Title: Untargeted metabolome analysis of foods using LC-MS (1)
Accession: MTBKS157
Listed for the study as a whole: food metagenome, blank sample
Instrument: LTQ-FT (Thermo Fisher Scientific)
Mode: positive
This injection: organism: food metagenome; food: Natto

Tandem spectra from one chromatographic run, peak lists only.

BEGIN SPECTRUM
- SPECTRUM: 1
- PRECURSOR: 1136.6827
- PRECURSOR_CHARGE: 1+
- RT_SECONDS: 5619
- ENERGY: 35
748.505 <9>
795.622 <55>
820.504 <100>
821.415 <9>
966.501 <4>
1064.624 <15>
1118.727 <11>
END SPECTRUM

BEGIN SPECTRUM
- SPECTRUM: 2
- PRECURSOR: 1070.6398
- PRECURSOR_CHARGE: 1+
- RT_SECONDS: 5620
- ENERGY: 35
475.172 <18>
596.459 <14>
656.471 <7>
701.360 <10>
702.391 <11>
719.454 <100>
720.427 <47>
824.504 <7>
825.933 <8>
826.899 <11>
843.393 <15>
911.456 <21>
912.439 <8>
922.233 <11>
939.475 <28>
940.521 <22>
989.309 <11>
1006.572 <40>
1007.460 <36>
1043.592 <7>
1052.814 <38>
1053.769 <48>
END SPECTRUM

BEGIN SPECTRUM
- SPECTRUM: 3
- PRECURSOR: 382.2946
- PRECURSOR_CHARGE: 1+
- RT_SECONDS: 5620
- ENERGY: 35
119.903 <27>
245.304 <18>
263.157 <18>
298.349 <8>
336.306 <16>
346.357 <6>
364.385 <100>
END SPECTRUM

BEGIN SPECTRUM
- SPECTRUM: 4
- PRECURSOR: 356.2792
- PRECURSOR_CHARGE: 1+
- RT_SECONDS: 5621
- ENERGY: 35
105.925 <45>
233.264 <16>
251.281 <38>
269.058 <16>
310.359 <17>
338.278 <100>
END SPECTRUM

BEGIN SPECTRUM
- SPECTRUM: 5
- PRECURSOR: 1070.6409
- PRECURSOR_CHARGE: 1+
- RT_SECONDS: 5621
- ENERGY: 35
475.259 <16>
588.435 <11>
612.613 <7>
655.466 <8>
665.373 <10>
699.594 <7>
701.458 <12>
702.245 <9>
719.457 <100>
720.551 <76>
894.559 <5>
912.565 <9>
939.692 <6>
940.635 <25>
956.840 <6>
957.888 <13>
958.599 <13>
1006.740 <18>
1007.757 <54>
1052.337 <10>
1052.970 <8>
1053.677 <58>
END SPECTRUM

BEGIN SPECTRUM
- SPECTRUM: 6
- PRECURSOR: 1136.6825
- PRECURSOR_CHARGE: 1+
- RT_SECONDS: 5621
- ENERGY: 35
479.248 <6>
748.668 <7>
794.557 <8>
795.577 <39>
820.536 <100>
821.503 <16>
822.604 <5>
1064.609 <10>
1117.901 <4>
1118.812 <14>
END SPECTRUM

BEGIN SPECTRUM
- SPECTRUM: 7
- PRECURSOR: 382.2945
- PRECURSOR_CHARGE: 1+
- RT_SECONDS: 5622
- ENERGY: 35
119.937 <26>
245.151 <16>
263.212 <21>
298.360 <5>
336.310 <16>
346.386 <6>
364.316 <100>
END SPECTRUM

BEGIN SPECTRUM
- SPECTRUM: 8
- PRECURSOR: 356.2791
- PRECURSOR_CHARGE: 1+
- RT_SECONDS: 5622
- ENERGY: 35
105.870 <46>
251.272 <34>
269.196 <15>
310.306 <19>
338.332 <100>
END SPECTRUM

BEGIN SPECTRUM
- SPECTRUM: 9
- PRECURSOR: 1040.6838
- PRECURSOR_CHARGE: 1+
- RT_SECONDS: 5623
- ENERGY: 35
425.160 <10>
672.686 <21>
681.568 <10>
684.451 <29>
686.881 <13>
713.708 <13>
717.520 <46>
752.563 <26>
772.548 <14>
815.935 <19>
819.299 <10>
862.005 <11>
876.617 <16>
894.882 <11>
909.408 <11>
917.611 <12>
997.341 <13>
998.067 <12>
1009.863 <39>
1023.697 <100>
1024.550 <18>
1026.303 <23>
END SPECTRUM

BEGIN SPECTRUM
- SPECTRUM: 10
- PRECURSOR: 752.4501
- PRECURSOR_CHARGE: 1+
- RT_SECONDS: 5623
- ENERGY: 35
587.317 <11>
605.353 <9>
734.352 <100>
END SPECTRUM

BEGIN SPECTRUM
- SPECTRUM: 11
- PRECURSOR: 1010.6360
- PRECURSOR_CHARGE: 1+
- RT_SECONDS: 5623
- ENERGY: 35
673.345 <18>
879.280 <6>
974.612 <4>
992.113 <14>
992.733 <100>
END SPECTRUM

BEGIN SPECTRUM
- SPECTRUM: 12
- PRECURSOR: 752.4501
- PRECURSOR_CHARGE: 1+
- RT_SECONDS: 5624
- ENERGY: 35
587.453 <13>
605.428 <8>
734.436 <100>
END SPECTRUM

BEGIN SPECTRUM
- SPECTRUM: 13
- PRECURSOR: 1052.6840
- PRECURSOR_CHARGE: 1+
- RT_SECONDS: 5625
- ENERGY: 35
441.408 <10>
481.221 <17>
572.437 <6>
576.263 <7>
594.368 <15>
667.219 <6>
675.462 <11>
685.471 <100>
687.807 <6>
693.368 <11>
707.452 <13>
711.396 <6>
820.602 <7>
824.645 <17>
893.435 <8>
903.441 <6>
921.388 <29>
939.526 <25>
988.382 <11>
1016.617 <12>
1033.356 <11>
1034.602 <86>
END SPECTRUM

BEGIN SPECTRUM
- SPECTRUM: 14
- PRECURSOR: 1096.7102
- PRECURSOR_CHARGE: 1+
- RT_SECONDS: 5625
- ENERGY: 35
483.582 <6>
607.616 <5>
726.562 <7>
781.012 <7>
850.634 <7>
851.615 <5>
852.485 <25>
952.782 <8>
965.682 <20>
977.682 <12>
983.910 <12>
1022.239 <9>
1028.439 <6>
1030.736 <65>
1031.689 <16>
1032.808 <100>
1037.722 <5>
1050.339 <6>
1052.694 <10>
1071.645 <9>
1077.990 <16>
1078.824 <25>
END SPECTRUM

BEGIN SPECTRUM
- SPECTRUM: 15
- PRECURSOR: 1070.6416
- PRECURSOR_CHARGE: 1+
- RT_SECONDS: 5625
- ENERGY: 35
465.127 <19>
588.377 <33>
589.098 <18>
655.421 <28>
702.461 <18>
707.567 <26>
720.355 <53>
731.589 <16>
745.456 <16>
828.681 <100>
912.817 <23>
929.979 <60>
958.703 <25>
959.887 <91>
982.889 <23>
1006.578 <26>
1008.819 <56>
1027.508 <23>
1028.364 <21>
1044.709 <31>
1053.417 <41>
1054.520 <85>
END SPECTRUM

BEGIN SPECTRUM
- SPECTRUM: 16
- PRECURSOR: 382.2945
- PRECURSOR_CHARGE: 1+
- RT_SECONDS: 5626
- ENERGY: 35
119.956 <32>
245.226 <21>
263.198 <21>
264.243 <8>
298.313 <6>
336.304 <21>
337.361 <9>
346.342 <5>
347.261 <4>
364.317 <100>
365.316 <51>
END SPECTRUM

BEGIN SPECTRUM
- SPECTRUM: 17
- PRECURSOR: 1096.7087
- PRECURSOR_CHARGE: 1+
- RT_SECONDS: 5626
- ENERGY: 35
727.606 <10>
851.594 <5>
852.473 <5>
876.478 <4>
965.611 <8>
1030.667 <27>
1031.677 <13>
1032.714 <100>
1077.759 <7>
1078.721 <18>
END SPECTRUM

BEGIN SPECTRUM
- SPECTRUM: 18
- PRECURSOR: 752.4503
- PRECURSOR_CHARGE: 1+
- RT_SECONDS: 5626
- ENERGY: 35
587.365 <12>
605.337 <10>
734.307 <100>
END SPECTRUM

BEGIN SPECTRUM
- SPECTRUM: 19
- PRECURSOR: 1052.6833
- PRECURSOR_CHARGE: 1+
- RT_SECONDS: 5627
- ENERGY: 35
441.354 <6>
463.025 <5>
481.396 <9>
554.663 <5>
572.427 <8>
576.295 <13>
594.478 <11>
667.399 <7>
682.877 <5>
685.426 <100>
693.393 <9>
711.458 <6>
713.432 <4>
808.559 <4>
824.380 <13>
893.612 <8>
919.697 <5>
921.606 <28>
939.641 <8>
988.669 <10>
1016.659 <24>
1034.653 <95>
END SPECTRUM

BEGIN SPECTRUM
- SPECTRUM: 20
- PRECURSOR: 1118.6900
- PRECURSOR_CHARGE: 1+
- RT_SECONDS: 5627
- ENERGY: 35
463.426 <12>
732.650 <12>
777.651 <59>
804.546 <100>
1100.880 <4>
END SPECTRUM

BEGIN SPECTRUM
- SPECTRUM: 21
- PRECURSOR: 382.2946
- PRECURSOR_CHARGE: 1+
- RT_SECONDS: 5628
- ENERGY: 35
120.028 <32>
120.967 <8>
246.288 <19>
263.211 <10>
264.214 <15>
337.400 <19>
347.297 <14>
365.431 <100>
END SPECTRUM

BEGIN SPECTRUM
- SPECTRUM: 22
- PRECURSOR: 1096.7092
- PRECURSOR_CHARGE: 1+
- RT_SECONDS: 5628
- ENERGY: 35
727.422 <10>
852.501 <9>
894.427 <5>
989.916 <7>
1004.267 <7>
1030.670 <45>
1031.953 <14>
1032.778 <100>
1078.650 <21>
END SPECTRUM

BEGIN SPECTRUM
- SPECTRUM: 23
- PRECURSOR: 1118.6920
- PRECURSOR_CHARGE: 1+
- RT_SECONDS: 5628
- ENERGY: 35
463.338 <14>
732.678 <14>
777.544 <69>
804.541 <100>
1100.888 <7>
END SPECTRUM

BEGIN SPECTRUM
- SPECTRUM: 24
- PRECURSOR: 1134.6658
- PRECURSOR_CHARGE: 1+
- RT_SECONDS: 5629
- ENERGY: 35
479.386 <5>
748.472 <6>
793.549 <60>
820.543 <100>
1116.688 <8>
END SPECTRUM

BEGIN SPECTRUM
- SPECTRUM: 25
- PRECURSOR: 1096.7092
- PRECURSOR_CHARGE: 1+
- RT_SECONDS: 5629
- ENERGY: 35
310.149 <16>
498.195 <22>
742.469 <13>
755.457 <12>
763.176 <19>
786.940 <12>
795.901 <21>
820.527 <14>
851.432 <10>
853.557 <20>
888.677 <10>
980.492 <15>
981.123 <7>
983.449 <11>
1008.582 <9>
1015.601 <10>
1030.643 <7>
1031.756 <74>
1032.904 <68>
1033.856 <100>
1078.178 <13>
1079.794 <30>
END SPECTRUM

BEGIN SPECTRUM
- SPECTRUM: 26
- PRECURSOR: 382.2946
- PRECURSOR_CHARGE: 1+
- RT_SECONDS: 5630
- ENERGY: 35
119.967 <45>
120.988 <6>
245.268 <19>
246.292 <14>
263.214 <23>
264.301 <15>
298.235 <6>
336.339 <24>
337.361 <16>
346.280 <4>
347.292 <11>
364.360 <100>
365.348 <94>
END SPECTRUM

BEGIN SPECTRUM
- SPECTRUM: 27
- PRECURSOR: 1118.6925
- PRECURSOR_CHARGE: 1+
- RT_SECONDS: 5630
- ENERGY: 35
391.406 <6>
463.377 <15>
732.672 <15>
777.561 <66>
804.647 <100>
1100.653 <5>
END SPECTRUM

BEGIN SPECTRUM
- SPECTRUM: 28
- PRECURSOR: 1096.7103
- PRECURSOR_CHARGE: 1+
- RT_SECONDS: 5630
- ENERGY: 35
710.333 <22>
726.418 <18>
769.398 <12>
880.634 <18>
952.310 <25>
980.514 <30>
1031.288 <32>
1033.859 <100>
1079.760 <30>
END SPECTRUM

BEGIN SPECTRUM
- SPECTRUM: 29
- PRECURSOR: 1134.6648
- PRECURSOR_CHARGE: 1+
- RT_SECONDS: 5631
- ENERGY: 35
479.319 <6>
748.758 <6>
793.588 <34>
820.540 <100>
END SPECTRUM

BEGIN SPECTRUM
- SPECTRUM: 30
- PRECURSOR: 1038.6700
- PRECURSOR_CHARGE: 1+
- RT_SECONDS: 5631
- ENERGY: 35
441.353 <15>
457.426 <9>
469.266 <19>
564.072 <10>
570.482 <31>
582.351 <29>
665.489 <19>
681.554 <17>
683.494 <35>
697.538 <13>
701.471 <86>
711.560 <18>
796.331 <16>
812.641 <17>
824.595 <12>
909.031 <12>
909.700 <13>
923.554 <9>
925.628 <10>
939.789 <12>
1020.617 <100>
1021.508 <15>
END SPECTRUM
